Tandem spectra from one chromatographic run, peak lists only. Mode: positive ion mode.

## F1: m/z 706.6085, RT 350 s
(124.9989,3), (184.0728,100), (185.0757,43), (186.0773,36), (187.0800,5), (688.5688,6)

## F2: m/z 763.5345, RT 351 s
(184.0727,16), (185.0764,4), (622.4913,7), (703.5681,11), (704.5743,13), (705.5808,100), (725.5597,5), (733.5249,2), (763.5455,30)

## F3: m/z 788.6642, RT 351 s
(86.0978,6), (184.0725,67), (577.5135,7), (603.5358,25), (605.5113,3), (647.5026,100), (703.5707,13), (730.5365,33), (780.5558,10)

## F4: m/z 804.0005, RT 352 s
(86.0969,3), (124.9981,2), (146.9802,5), (184.0721,67), (185.0748,5), (219.1726,3), (220.1828,4), (502.3336,2), (599.5052,18), (620.4732,31),
(621.4832,66), (703.5677,14), (703.6042,5), (744.4718,24), (744.5491,5), (745.4799,62), (745.5566,100), (746.5584,3), (746.5938,4), (774.0444,2),
(778.5468,6), (782.5642,31), (783.5740,43), (783.6198,2), (784.5508,6), (784.5764,12)

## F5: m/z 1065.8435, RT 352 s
(184.0727,12), (666.4763,8), (666.5043,3), (703.5728,100), (704.5894,10), (704.6213,2), (725.5615,61), (726.5372,4), (726.5665,6), (782.5761,3),
(1065.8304,28)

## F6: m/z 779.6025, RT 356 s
(146.9812,7), (184.0734,25), (574.4887,13), (595.4691,14), (596.4727,79), (719.4695,10), (720.4659,100)

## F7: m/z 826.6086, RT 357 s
(184.0736,25), (643.4763,3), (768.5534,100), (782.5627,3)

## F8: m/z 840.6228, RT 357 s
(184.0731,10), (782.5683,100), (840.6159,26)

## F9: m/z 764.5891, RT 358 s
(184.0735,28), (337.2735,8), (579.5343,5), (623.5040,100), (706.5387,70), (751.5680,3)

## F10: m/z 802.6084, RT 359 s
(184.0735,18), (219.1744,10), (220.1782,4), (597.4908,4), (619.4708,38), (743.4644,42), (744.5542,100), (785.5369,4)

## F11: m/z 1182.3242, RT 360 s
(569.4863,1), (692.4870,1), (719.4639,1), (728.5596,1), (729.5952,2), (733.5779,1), (745.4833,3), (746.4825,1), (751.5723,17), (752.5791,14),
(753.5433,1), (753.5762,4), (754.5357,7), (754.5825,2), (755.5682,2), (766.5272,2), (767.5367,1), (769.4669,2), (769.5195,1), (778.5308,6),
(779.5486,1), (801.5684,1), (804.5532,17), (805.5566,8), (806.5671,3), (816.5576,1), (828.5431,9), (828.5795,2), (829.5555,5), (830.5463,3),
(830.6107,1), (854.5627,2), (1151.3176,2), (1164.2483,1), (1178.5352,1), (1182.3300,100)

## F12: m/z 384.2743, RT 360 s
(86.0971,1), (88.1112,3), (93.0675,1), (118.9146,1), (118.9223,1), (135.1221,1), (162.9475,17), (180.9600,1), (184.0731,4), (222.0072,1),
(222.0213,3), (240.0267,1), (262.2558,9), (280.1619,1), (288.9352,1), (300.2796,1), (302.1432,9), (349.3175,1), (369.2603,2), (375.2654,24),
(375.7517,4), (384.2718,100)

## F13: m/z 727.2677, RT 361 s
(146.9820,2), (522.5181,2), (543.4965,2), (544.5061,46), (586.4899,7), (668.4968,100)

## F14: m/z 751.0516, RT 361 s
(146.9825,4), (184.0744,2), (528.5199,3), (568.5056,73), (692.4963,100), (749.1682,3), (751.0455,40)

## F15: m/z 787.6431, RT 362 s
(184.0714,29), (185.0739,3), (478.3112,3), (646.4929,2), (727.5621,7), (728.4666,2), (729.5907,100)

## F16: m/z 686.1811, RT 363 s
(149.0233,2), (207.0313,4), (223.0631,10), (266.9989,6), (281.0517,22), (297.0838,11), (341.0165,4), (355.0698,69), (371.1014,41), (373.0811,4),
(391.2835,4), (429.0880,14), (447.0958,3), (669.1599,5), (686.1827,100)

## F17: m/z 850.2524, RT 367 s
(207.0310,1), (221.0833,2), (223.0629,4), (266.9980,5), (281.0501,12), (297.0809,5), (341.0173,13), (355.0696,49), (371.1008,39), (389.1122,1),
(415.0373,2), (429.0877,20), (445.1196,26), (463.1310,1), (503.1058,8), (519.1402,5), (577.1254,4), (593.1544,1), (799.1796,1), (815.2120,23),
(850.2501,100)

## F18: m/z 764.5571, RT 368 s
(184.0730,18), (524.3155,1), (579.5300,1), (623.5020,15), (764.5558,100)

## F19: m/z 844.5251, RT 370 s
(184.0740,13), (186.0680,2), (219.1774,2), (478.3345,4), (623.5094,1), (627.5283,2), (627.5460,1), (628.4940,3), (628.5146,4), (628.5399,4),
(661.4688,2), (758.5809,3), (759.5483,6), (759.5706,14), (761.5547,2), (773.5889,10), (784.5950,4), (785.4463,13), (785.4773,6), (785.5288,7),
(785.5673,9), (785.5943,9), (786.5637,22), (786.5970,37), (827.5394,2), (844.5184,100)

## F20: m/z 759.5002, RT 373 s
(86.0976,5), (124.9999,12), (166.0630,2), (184.0727,100), (184.8565,6), (184.9654,4), (185.0750,44), (496.3382,4), (497.3441,6), (503.3300,2),
(576.5055,4), (757.1530,22)

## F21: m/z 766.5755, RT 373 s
(184.0731,15), (581.5455,1), (623.5042,3), (624.5068,5), (625.5106,40), (758.5674,10), (766.5660,100)

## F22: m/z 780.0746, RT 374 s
(146.9798,7), (184.0732,50), (185.0770,4), (575.5162,13), (597.4832,55), (721.4795,71), (758.5673,77), (759.5701,100), (760.5731,51), (778.0554,3)

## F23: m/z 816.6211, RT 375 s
(184.0728,12), (758.5701,100), (816.6166,24)

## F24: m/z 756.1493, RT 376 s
(125.0002,3), (184.0735,100), (185.0752,7)

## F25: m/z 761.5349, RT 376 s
(124.9997,3), (184.0731,100), (185.0761,49), (186.0775,38), (187.0797,5), (759.1478,6)

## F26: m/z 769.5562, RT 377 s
(184.0734,22), (579.5330,11), (580.5376,100), (597.4866,8), (721.4752,11), (752.5534,8), (758.5684,78), (759.5700,4)

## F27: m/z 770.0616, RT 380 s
(184.0731,8), (579.5352,16), (580.5388,100), (581.5414,41), (752.5530,7), (753.5562,4), (758.5703,7), (759.5731,6), (770.0591,2)

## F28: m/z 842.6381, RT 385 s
(184.0734,10), (784.5870,100), (842.6393,21)

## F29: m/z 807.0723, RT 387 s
(86.0989,3), (146.9809,10), (184.0735,100), (185.0760,5), (601.5199,15), (602.5309,13), (623.4974,81), (624.5024,65), (747.4922,76), (748.4913,95),
(784.5826,11), (785.5894,10), (786.5952,8), (787.5900,3), (805.0026,4), (805.0692,3), (807.0662,10)

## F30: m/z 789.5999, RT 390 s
(146.9815,3), (184.0723,29), (185.0769,4), (186.0775,5), (604.5417,3), (606.4976,13), (729.4861,8), (730.4810,87), (731.6033,100), (772.5927,4),
(784.5878,6)

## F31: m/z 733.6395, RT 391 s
(124.9998,3), (184.0732,100), (185.0765,40), (186.0779,18), (715.5997,8), (731.2753,4)

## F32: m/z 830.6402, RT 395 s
(184.0726,12), (647.4999,4), (771.4928,6), (772.5865,100)

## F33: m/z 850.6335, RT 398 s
(184.0722,21), (185.0710,2), (185.0806,3), (577.5181,3), (761.6207,3), (762.5805,7), (762.6055,9), (763.6052,24), (782.5746,4), (792.5901,100)

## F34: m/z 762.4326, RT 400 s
(86.0981,3), (125.0001,8), (184.0733,100), (185.0758,56), (186.0776,33), (497.3422,3), (498.3448,2), (760.1605,12)

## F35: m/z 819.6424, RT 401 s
(184.0732,24), (185.0765,3), (760.5864,10), (761.5889,100)

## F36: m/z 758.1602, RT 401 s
(124.9997,3), (184.0733,100), (185.0760,9), (740.6166,3)

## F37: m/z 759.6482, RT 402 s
(124.9991,2), (184.0732,100), (185.0764,18), (186.0775,5), (741.6168,2), (757.1698,2)

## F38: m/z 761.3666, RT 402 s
(86.0977,4), (124.9999,10), (166.0624,2), (184.0727,100), (184.8558,3), (184.9623,6), (185.0749,37), (496.3403,4), (497.3433,5), (505.3463,2),
(578.5233,3), (759.1600,18)

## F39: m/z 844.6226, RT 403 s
(184.0732,15), (760.5832,1), (761.5846,6), (785.5407,1), (786.6006,18), (834.6095,1), (835.6006,2), (836.6058,2), (841.9417,1), (844.6216,100)

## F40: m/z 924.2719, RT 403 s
(147.0654,1), (221.0836,1), (223.0619,1), (266.9998,2), (281.0515,5), (297.0825,2), (341.0175,7), (355.0691,23), (371.1006,21), (415.0318,1),
(429.0891,19), (445.1206,13), (503.1094,3), (519.1397,3), (577.1294,1), (651.1434,1), (837.6039,1), (873.1949,1), (889.2291,12), (924.2701,100)

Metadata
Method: reversed-phase LC-MS QTOF positive mode
Run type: pooled QC
Title: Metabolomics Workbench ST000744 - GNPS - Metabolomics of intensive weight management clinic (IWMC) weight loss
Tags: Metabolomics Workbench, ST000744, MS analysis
